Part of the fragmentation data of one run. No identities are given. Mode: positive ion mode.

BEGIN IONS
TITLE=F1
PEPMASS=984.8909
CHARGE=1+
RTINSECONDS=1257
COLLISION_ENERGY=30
103.1311 100
274.0336 32
452.5453 31
510.2787 31
812.5914 30
593.5844 30
108.9907 29
964.4904 29
259.7207 29
383.9904 29
204.2605 28
849.8040 28
564.0165 28
293.1743 27
681.0768 27
669.8342 27
356.1385 26
787.5013 26
656.3483 26
334.1153 26
355.8865 26
608.1402 25
END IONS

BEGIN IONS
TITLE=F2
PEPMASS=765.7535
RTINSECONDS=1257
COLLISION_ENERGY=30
102.1275 100
103.1312 12
221.9811 6
452.4222 6
END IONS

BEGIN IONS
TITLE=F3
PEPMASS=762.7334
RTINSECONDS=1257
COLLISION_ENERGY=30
353.9081 100
392.1319 87
137.8715 83
403.7343 80
168.7966 77
107.9096 76
437.4387 75
107.0723 71
158.1294 70
201.0149 70
355.0168 69
261.2469 68
288.1047 67
289.8839 67
81.8877 67
739.6600 65
551.7426 65
632.6091 64
87.8665 64
139.1567 64
745.1011 63
533.9691 63
END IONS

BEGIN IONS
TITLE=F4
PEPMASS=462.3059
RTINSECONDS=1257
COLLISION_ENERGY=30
88.1118 100
102.1273 52
109.1453 23
98.0911 18
END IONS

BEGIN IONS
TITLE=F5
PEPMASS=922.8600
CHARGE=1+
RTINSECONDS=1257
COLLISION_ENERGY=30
603.5342 100
387.9745 81
472.4254 74
102.1279 73
289.8958 64
197.1941 64
END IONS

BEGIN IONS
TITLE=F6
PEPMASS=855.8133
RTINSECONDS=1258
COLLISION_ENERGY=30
250.2539 100
112.9362 67
479.0762 66
END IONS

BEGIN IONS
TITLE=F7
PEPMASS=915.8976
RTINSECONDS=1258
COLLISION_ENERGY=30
102.1274 100
103.1310 19
601.5007 7
615.5297 7
163.1490 7
616.5318 7
620.5593 6
591.5269 5
299.2831 4
619.5552 4
600.5162 4
121.1017 4
592.5276 4
618.5617 4
602.5117 4
107.0857 4
407.0329 3
END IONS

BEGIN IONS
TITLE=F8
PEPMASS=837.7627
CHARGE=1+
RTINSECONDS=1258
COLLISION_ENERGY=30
579.5247 100
551.4978 80
95.0858 79
578.5191 62
552.5016 56
553.5101 56
538.4910 49
550.4957 40
577.5292 39
97.1010 33
END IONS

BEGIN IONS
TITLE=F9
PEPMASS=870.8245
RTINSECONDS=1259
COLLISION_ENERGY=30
373.9081 100
95.0857 98
162.8171 93
230.0801 90
END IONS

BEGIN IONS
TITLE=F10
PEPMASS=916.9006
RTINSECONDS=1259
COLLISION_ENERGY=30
102.1276 100
800.1676 21
326.0725 21
639.9631 20
825.5907 20
500.9985 18
END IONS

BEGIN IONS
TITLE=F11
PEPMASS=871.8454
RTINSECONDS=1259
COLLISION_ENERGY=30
587.5019 100
575.5001 48
344.8414 48
289.2473 46
102.9502 41
95.0857 39
END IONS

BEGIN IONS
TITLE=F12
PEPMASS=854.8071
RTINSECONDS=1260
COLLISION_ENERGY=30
250.2536 100
543.7148 88
182.9724 85
121.0352 73
145.1796 70
END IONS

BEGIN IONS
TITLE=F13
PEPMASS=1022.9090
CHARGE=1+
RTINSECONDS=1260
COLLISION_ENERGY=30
763.9844 100
205.0750 98
END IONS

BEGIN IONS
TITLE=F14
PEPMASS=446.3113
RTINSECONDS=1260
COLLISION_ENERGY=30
88.1118 100
102.1272 51
366.6598 23
127.2666 22
END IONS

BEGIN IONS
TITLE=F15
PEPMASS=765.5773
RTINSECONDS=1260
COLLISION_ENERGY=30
102.1275 100
103.1310 14
660.6794 7
528.2522 7
172.9098 6
203.1214 6
329.1197 6
END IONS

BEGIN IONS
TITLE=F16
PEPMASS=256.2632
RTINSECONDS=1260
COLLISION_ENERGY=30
256.2628 100
194.0098 14
109.2050 11
END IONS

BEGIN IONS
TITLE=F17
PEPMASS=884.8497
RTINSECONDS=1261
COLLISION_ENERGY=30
109.1011 100
121.1011 87
172.8450 74
289.2510 72
161.1045 71
295.8109 70
100.9947 68
99.8614 67
END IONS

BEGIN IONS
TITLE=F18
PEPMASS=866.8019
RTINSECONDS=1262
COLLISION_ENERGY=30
566.5139 100
95.0854 58
565.5117 51
576.5070 49
567.5194 42
606.5401 41
598.4938 39
97.1012 36
111.1173 33
607.5513 33
110.1036 30
153.9631 30
655.8391 28
859.9235 28
END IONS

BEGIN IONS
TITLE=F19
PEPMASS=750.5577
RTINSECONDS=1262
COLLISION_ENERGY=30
88.1119 100
634.2799 5
487.4657 5
645.5843 5
530.5528 5
196.2312 4
160.9530 4
END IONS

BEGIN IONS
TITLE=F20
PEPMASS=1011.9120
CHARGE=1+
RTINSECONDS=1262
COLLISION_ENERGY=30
345.3816 100
451.3466 95
933.2906 89
370.1364 85
END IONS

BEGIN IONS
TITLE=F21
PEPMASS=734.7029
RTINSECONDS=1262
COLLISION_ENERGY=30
276.1623 100
255.9315 96
613.1319 94
326.2228 94
111.0014 93
379.4610 92
213.2541 90
287.1065 89
505.9553 89
405.3848 89
98.8760 89
104.0491 88
163.9342 88
164.8040 87
559.0975 87
92.1194 87
323.8035 86
85.9741 86
673.4115 85
147.1346 85
77.0330 84
560.6086 83
END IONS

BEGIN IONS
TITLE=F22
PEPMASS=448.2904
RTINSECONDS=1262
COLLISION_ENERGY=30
88.1119 100
102.1275 40
60.8424 20
81.4460 20
85.6435 19
71.6638 18
END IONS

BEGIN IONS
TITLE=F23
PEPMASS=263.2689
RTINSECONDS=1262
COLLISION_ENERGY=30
132.1381 100
146.1544 15
87.9903 12
82.9916 11
END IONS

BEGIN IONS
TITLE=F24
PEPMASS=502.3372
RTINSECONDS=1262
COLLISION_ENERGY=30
88.1118 100
102.1279 23
182.7860 13
97.9096 12
END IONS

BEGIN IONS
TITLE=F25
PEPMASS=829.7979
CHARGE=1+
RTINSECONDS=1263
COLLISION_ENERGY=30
570.5472 100
523.4721 38
571.5520 11
225.2222 9
95.0855 9
272.2967 8
524.4749 5
523.5629 4
184.0730 4
570.4315 3
109.1008 3
121.1013 3
106.1229 3
446.4658 3
406.8929 3
123.1163 2
112.8503 2
511.1058 2
END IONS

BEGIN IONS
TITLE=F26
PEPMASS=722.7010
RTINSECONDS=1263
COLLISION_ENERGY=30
97.1013 100
145.1418 63
140.4836 63
468.5753 60
223.3485 58
END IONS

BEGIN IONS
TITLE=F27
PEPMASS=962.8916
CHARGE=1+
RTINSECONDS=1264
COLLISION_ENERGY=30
102.1271 100
536.2618 20
487.1457 20
324.3566 18
END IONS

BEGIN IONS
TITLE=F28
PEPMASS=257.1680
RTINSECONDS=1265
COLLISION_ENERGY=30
257.1679 100
55.2355 13
94.6144 13
91.4162 13
94.6061 13
53.6736 12
END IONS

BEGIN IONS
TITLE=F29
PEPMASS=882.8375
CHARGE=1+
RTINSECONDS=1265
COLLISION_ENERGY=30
762.0730 100
319.8311 96
411.9369 87
END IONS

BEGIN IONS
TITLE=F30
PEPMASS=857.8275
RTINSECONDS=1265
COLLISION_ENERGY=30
589.5222 100
95.0852 76
325.2719 47
97.1009 40
121.1014 36
123.1174 35
336.0063 34
END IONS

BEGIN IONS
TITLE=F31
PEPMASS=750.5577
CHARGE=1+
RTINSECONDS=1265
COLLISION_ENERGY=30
88.1118 100
173.9834 10
382.2280 10
159.8965 8
END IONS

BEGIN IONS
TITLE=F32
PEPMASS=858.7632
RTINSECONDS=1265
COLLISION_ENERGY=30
590.5208 100
589.5173 78
318.1546 71
135.1177 71
165.9931 66
END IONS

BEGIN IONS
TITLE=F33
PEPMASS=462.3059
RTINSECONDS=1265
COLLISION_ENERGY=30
88.1121 100
102.1279 55
179.7941 28
99.6722 22
82.5560 22
114.4680 22
END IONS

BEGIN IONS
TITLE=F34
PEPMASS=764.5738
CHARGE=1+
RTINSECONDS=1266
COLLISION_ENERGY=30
102.1274 100
209.2679 3
152.0753 3
568.0461 3
82.9552 3
228.1323 3
END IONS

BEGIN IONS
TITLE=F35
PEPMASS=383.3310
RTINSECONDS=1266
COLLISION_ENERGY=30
383.3294 100
136.9260 19
64.8529 18
50.4122 17
250.4885 17
77.4859 16
END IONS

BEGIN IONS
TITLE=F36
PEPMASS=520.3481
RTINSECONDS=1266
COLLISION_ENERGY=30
88.1120 100
102.1276 60
88.0318 25
107.9666 23
END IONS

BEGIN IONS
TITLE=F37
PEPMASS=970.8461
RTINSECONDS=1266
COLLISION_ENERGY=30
469.7410 100
413.0446 99
112.8188 69
END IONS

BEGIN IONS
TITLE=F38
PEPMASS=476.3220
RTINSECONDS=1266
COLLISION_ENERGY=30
88.1119 100
102.1275 68
245.9910 33
368.4206 32
224.8537 26
218.2130 25
END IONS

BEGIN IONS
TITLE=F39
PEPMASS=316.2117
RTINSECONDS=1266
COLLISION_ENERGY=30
316.2145 100
88.1118 85
86.7405 76
181.7312 71
102.0919 69
184.6956 67
134.3843 63
58.7640 62
110.3021 61
76.2649 54
END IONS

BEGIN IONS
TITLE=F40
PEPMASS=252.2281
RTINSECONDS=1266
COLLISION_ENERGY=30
102.1275 100
88.1121 18
51.4629 5
67.7072 5
52.2533 4
67.6684 4
88.3252 4
125.0103 4
107.5381 4
62.6599 4
END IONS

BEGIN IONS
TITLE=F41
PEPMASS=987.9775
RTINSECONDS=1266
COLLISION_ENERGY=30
103.1307 100
574.9423 20
361.8201 19
317.9041 17
END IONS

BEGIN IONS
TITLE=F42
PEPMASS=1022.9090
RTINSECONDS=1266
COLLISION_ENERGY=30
222.1559 100
746.4206 89
END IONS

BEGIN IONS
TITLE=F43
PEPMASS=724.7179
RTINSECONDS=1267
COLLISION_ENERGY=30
108.4204 100
78.6308 88
121.0132 87
END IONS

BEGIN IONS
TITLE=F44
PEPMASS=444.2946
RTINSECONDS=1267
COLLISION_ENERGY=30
88.1120 100
102.1279 80
80.0745 54
60.9215 50
104.9780 46
218.9472 43
END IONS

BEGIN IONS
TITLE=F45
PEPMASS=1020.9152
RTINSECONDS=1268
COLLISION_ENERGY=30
577.5217 100
320.3426 80
END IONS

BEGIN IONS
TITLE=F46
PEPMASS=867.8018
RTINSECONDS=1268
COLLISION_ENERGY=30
577.5166 100
599.5023 83
95.0852 77
579.5172 44
121.1010 41
571.4807 37
261.1924 37
580.5290 36
97.1012 33
411.0851 31
140.8262 29
END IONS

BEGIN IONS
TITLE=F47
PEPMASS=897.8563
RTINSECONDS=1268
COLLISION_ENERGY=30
95.0856 100
109.1014 77
468.3343 47
422.8838 47
413.1324 41
197.9136 41
END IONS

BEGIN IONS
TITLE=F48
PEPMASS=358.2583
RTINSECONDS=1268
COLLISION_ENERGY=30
88.1122 100
102.1280 51
90.1133 50
190.0934 39
168.1535 38
59.0655 36
END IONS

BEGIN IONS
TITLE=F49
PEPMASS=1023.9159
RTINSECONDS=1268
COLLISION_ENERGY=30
196.4392 100
139.8385 91
END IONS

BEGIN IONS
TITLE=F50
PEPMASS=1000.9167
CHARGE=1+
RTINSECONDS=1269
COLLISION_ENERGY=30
418.8546 100
159.9335 98
END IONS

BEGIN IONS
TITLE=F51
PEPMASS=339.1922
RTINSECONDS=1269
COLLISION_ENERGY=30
102.1275 100
120.4408 23
202.5312 22
61.3775 21
65.8067 18
END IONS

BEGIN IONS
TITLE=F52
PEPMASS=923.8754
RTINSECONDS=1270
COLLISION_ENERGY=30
102.1273 100
100.4281 10
END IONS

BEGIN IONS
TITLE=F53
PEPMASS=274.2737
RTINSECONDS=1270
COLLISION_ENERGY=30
274.2747 100
159.3656 20
79.2713 20
121.1336 19
END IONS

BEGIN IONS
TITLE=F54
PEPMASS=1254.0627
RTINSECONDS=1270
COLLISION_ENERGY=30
283.9272 100
673.1060 99
END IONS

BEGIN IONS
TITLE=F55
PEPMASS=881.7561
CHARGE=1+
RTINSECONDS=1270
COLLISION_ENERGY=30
600.4999 100
881.7545 94
536.9426 78
376.9156 67
END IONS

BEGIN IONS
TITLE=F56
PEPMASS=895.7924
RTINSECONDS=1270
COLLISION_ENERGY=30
610.4947 100
325.2747 100
613.5147 88
609.4935 86
595.5415 76
95.0854 76
127.0976 62
261.7747 61
349.3446 58
102.0955 56
END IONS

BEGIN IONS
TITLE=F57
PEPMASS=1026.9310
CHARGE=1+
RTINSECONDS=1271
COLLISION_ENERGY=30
331.7764 100
850.0493 94
702.0131 86
173.3745 86
END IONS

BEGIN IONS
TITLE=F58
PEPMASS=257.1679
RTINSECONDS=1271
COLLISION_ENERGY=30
257.1668 100
164.6262 17
125.1964 15
79.4148 14
62.1427 12
END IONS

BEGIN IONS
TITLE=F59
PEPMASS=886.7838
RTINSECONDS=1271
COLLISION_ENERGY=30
95.0856 100
886.7925 79
603.5374 73
601.5183 52
97.1009 48
414.1400 32
108.1337 29
END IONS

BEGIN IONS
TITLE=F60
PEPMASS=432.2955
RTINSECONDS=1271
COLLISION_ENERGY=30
88.1122 100
102.1274 52
285.3302 38
311.3795 38
END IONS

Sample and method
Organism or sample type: Caenorhabditis elegans
Acquired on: Thermo Orbitrap ID-X Tribrid
Material: whole worms (day 1 adults)
Method: positive mode lipidomics, C18
Medium: NGM plates with OP50, 51 mM NaCl
Time: day 1 adult
Genotype: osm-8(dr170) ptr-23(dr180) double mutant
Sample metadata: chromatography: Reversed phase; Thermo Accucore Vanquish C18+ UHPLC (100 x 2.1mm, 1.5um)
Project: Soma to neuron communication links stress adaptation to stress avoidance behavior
